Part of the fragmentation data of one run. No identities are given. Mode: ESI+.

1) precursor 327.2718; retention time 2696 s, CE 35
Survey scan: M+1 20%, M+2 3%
129.005[0.06], 143.150[0.06], 213.033[0.08], 227.125[0.07], 249.268[0.07], 309.205[1.00], 310.270[0.18]

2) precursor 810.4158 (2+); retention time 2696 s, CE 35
666.120[0.15], 679.824[0.27], 680.578[0.35], 722.593[0.12], 736.552[1.00], 737.654[0.20], 788.070[0.14], 789.054[0.06], 792.984[0.04], 793.999[0.05], 801.931[0.17], 994.363[0.05], 1065.470[0.08], 1164.458[0.18], 1165.427[0.12], 1166.449[0.04], 1221.478[0.08], 1222.461[0.06]

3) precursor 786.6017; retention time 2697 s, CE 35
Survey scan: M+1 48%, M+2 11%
407.110[0.21], 454.500[0.20], 502.475[1.00], 506.521[0.39], 521.446[0.18], 524.250[0.95], 528.384[0.12], 553.576[0.17], 559.756[0.18], 561.576[0.50], 570.937[0.12], 574.426[0.13], 575.336[0.12], 585.058[0.13], 597.443[0.12], 603.379[0.13], 604.224[0.16], 612.409[0.21], 614.688[0.17], 643.287[0.22], 654.645[0.14], 673.498[0.24], 725.476[0.19], 751.110[0.14], 766.456[0.21], 767.202[0.33], 768.259[0.48], 769.397[0.38]

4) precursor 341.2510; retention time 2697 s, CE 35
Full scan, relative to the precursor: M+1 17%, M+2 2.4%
305.345[0.04], 323.242[1.00]

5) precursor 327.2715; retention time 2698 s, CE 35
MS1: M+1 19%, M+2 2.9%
129.022[0.06], 143.131[0.05], 213.076[0.08], 227.243[0.05], 291.307[0.04], 309.186[1.00], 310.180[0.20]

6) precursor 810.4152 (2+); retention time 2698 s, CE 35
308.195[0.04], 666.088[0.19], 667.017[0.06], 680.030[0.74], 680.959[0.19], 722.494[0.15], 723.369[0.09], 727.584[0.05], 728.488[0.05], 736.325[1.00], 736.930[0.59], 737.606[0.34], 788.151[0.25], 793.155[0.08], 793.968[0.08], 801.705[0.22], 994.421[0.05], 1065.427[0.11], 1066.451[0.06], 1164.501[0.26], 1165.494[0.16], 1166.541[0.07], 1221.522[0.10], 1222.524[0.07], 1223.522[0.05]

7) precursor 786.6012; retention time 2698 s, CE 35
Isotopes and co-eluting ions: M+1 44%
335.186[0.12], 426.358[0.12], 447.345[0.09], 461.370[0.15], 502.308[0.81], 506.387[0.34], 523.152[0.12], 524.231[1.00], 554.175[0.10], 561.469[0.28], 575.251[0.10], 614.070[0.18], 630.496[0.10], 632.641[0.08], 675.203[0.12], 711.703[0.10], 722.199[0.10], 726.881[0.10], 728.232[0.12], 740.161[0.08], 741.045[0.15], 749.459[0.23], 752.172[0.08], 758.013[0.12], 766.441[0.16], 767.450[0.21], 768.576[0.64], 769.440[0.12]

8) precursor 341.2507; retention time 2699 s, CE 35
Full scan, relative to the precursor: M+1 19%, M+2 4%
305.290[0.04], 323.277[1.00]

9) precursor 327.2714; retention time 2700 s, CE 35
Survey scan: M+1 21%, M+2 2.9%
129.027[0.09], 213.040[0.09], 227.149[0.08], 249.035[0.09], 291.331[0.06], 309.225[1.00], 310.152[0.22]

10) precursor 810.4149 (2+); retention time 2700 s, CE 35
308.191[0.04], 666.143[0.19], 667.046[0.04], 680.067[0.75], 681.098[0.14], 722.633[0.18], 723.648[0.05], 727.886[0.07], 736.455[1.00], 737.167[0.65], 788.024[0.21], 789.043[0.04], 793.584[0.09], 801.943[0.21], 994.446[0.06], 1065.494[0.13], 1066.447[0.07], 1164.379[0.24], 1165.488[0.20], 1166.495[0.06], 1221.520[0.11], 1222.604[0.07]

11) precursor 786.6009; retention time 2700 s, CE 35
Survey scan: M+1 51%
267.122[0.19], 294.326[0.13], 441.262[0.30], 474.916[0.14], 484.960[0.14], 502.558[1.00], 503.542[0.38], 506.406[0.19], 507.601[0.38], 521.043[0.11], 522.963[0.35], 524.521[0.63], 525.414[0.18], 561.553[0.27], 588.066[0.15], 624.335[0.14], 643.849[0.24], 674.792[0.20], 679.856[0.18], 682.339[0.37], 686.282[0.19], 717.164[0.12], 728.139[0.33], 733.597[0.12], 766.848[0.49], 768.130[0.29], 769.249[0.49], 778.246[0.13]

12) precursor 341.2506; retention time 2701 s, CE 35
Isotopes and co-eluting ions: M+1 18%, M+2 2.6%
305.315[0.04], 323.219[1.00]

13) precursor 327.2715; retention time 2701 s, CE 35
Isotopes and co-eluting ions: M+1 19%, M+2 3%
129.004[0.05], 142.974[0.05], 213.082[0.07], 227.088[0.07], 291.309[0.06], 309.186[1.00], 310.186[0.15]

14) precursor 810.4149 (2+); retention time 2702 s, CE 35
308.240[0.04], 666.070[0.21], 667.078[0.05], 679.807[0.42], 680.470[0.44], 681.495[0.06], 722.317[0.10], 723.043[0.12], 727.711[0.06], 736.328[0.89], 737.136[1.00], 787.881[0.17], 788.558[0.14], 793.527[0.10], 801.956[0.22], 994.356[0.06], 1065.458[0.11], 1066.507[0.06], 1164.574[0.27], 1165.515[0.17], 1166.593[0.07], 1221.495[0.12], 1222.503[0.09]

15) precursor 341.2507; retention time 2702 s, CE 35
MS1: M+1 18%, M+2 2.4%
305.326[0.04], 323.274[1.00]

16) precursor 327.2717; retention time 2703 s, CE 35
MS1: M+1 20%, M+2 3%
143.151[0.04], 155.032[0.04], 213.162[0.06], 227.084[0.07], 249.113[0.09], 309.144[1.00], 310.270[0.17]

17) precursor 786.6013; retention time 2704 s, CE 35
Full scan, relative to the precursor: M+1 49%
267.122[0.17], 487.263[0.17], 491.258[0.16], 502.396[1.00], 503.434[0.28], 506.339[0.92], 507.360[0.25], 523.822[0.49], 524.494[0.20], 525.469[0.32], 540.513[0.15], 557.055[0.14], 561.465[0.56], 571.393[0.15], 619.403[0.26], 643.571[0.21], 644.303[0.12], 685.607[0.31], 697.877[0.12], 710.538[0.16], 716.517[0.14], 744.137[0.18], 752.007[0.13], 766.620[0.77], 768.894[0.38], 769.673[0.41], 771.598[0.54], 774.194[0.13]

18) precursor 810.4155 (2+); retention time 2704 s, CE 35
308.284[0.04], 666.059[0.20], 667.018[0.06], 680.080[0.75], 680.974[0.18], 722.676[0.19], 727.581[0.05], 736.366[1.00], 737.053[0.81], 738.087[0.08], 787.895[0.15], 788.555[0.12], 793.128[0.09], 793.984[0.10], 801.347[0.06], 801.964[0.23], 994.424[0.08], 1065.396[0.12], 1066.531[0.08], 1164.430[0.28], 1165.503[0.18], 1166.531[0.06], 1221.463[0.13], 1222.516[0.08]

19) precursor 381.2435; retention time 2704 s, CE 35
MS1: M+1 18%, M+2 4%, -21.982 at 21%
312.132[0.25], 312.996[0.47], 363.306[1.00]

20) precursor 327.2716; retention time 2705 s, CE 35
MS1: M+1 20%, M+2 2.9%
129.007[0.07], 143.142[0.06], 213.081[0.10], 227.167[0.07], 249.061[0.12], 291.277[0.04], 309.237[1.00], 310.274[0.21]

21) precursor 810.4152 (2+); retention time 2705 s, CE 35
666.092[0.14], 679.886[0.30], 680.547[0.25], 722.353[0.08], 723.118[0.07], 736.584[1.00], 737.543[0.15], 787.891[0.10], 788.503[0.08], 793.298[0.04], 801.741[0.11], 994.495[0.05], 1065.509[0.08], 1066.478[0.04], 1164.547[0.17], 1165.479[0.12], 1221.453[0.07], 1222.521[0.05]

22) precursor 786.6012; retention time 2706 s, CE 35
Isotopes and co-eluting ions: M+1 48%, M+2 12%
468.222[0.14], 473.442[0.19], 502.337[1.00], 503.568[0.15], 506.487[0.72], 507.479[0.50], 520.420[0.36], 522.630[0.16], 523.636[0.31], 524.370[0.80], 557.314[0.16], 561.453[0.81], 581.738[0.13], 583.306[0.44], 601.118[0.19], 603.198[0.28], 613.416[0.16], 633.433[0.14], 664.787[0.18], 687.090[0.19], 700.620[0.17], 725.241[0.15], 727.357[0.16], 742.360[0.24], 766.605[0.45], 767.657[0.42], 768.507[0.46], 769.276[0.38]

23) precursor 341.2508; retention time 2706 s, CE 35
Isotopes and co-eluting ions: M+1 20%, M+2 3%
323.277[1.00]

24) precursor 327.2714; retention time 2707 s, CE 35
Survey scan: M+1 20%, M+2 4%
129.085[0.05], 213.088[0.08], 227.248[0.06], 249.226[0.07], 281.207[0.04], 291.242[0.05], 309.195[1.00], 310.227[0.16]

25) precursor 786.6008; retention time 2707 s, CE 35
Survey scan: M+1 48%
369.371[0.30], 443.236[0.29], 486.227[0.38], 502.398[1.00], 506.386[0.70], 507.402[0.42], 509.268[0.18], 519.717[0.71], 523.611[0.22], 524.436[0.95], 525.438[0.30], 531.234[0.27], 548.384[0.34], 561.294[0.59], 603.573[0.44], 645.038[0.18], 674.200[0.40], 685.067[0.25], 704.996[0.22], 727.363[0.35], 740.383[0.55], 749.208[0.43], 750.374[0.40], 761.842[0.27], 766.744[0.87], 768.242[0.96], 769.388[0.93], 774.565[0.24]

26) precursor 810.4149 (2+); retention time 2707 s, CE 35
666.021[0.13], 679.803[0.31], 680.439[0.27], 681.325[0.06], 722.614[0.12], 723.641[0.06], 727.672[0.04], 736.568[1.00], 737.506[0.21], 788.021[0.13], 789.055[0.05], 793.104[0.04], 801.852[0.19], 994.325[0.04], 1065.425[0.08], 1164.414[0.17], 1165.488[0.12], 1166.582[0.04], 1221.501[0.09], 1222.563[0.04]

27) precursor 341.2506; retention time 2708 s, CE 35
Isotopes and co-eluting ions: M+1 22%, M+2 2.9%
305.295[0.04], 323.243[1.00]

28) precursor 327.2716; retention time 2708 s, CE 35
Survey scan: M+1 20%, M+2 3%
129.021[0.06], 142.984[0.04], 213.054[0.07], 227.091[0.04], 249.252[0.10], 291.199[0.05], 309.216[1.00], 310.288[0.18]

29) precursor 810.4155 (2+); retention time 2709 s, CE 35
308.171[0.04], 665.809[0.11], 666.601[0.11], 680.025[0.85], 681.021[0.18], 722.693[0.27], 723.676[0.04], 728.154[0.05], 736.343[1.00], 737.059[0.86], 737.953[0.10], 788.044[0.25], 792.861[0.04], 793.638[0.08], 801.832[0.21], 994.405[0.08], 1065.410[0.14], 1066.540[0.07], 1164.494[0.32], 1165.556[0.21], 1166.495[0.07], 1221.523[0.11], 1222.539[0.11]

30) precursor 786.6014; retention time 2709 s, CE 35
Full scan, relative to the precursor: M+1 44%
314.207[0.17], 387.241[0.13], 440.868[0.13], 486.266[0.14], 500.156[0.19], 502.380[1.00], 503.450[0.23], 506.352[0.29], 517.324[0.13], 519.437[0.20], 521.350[0.20], 523.378[0.41], 524.293[0.80], 525.458[0.31], 553.338[0.14], 561.368[0.85], 619.591[0.12], 625.865[0.13], 670.486[0.12], 672.557[0.37], 705.337[0.20], 713.378[0.18], 743.173[0.21], 749.049[0.15], 753.450[0.20], 767.366[0.98], 768.441[0.91], 770.911[0.15]

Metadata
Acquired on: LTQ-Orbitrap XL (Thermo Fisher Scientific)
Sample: blank or medium control
Data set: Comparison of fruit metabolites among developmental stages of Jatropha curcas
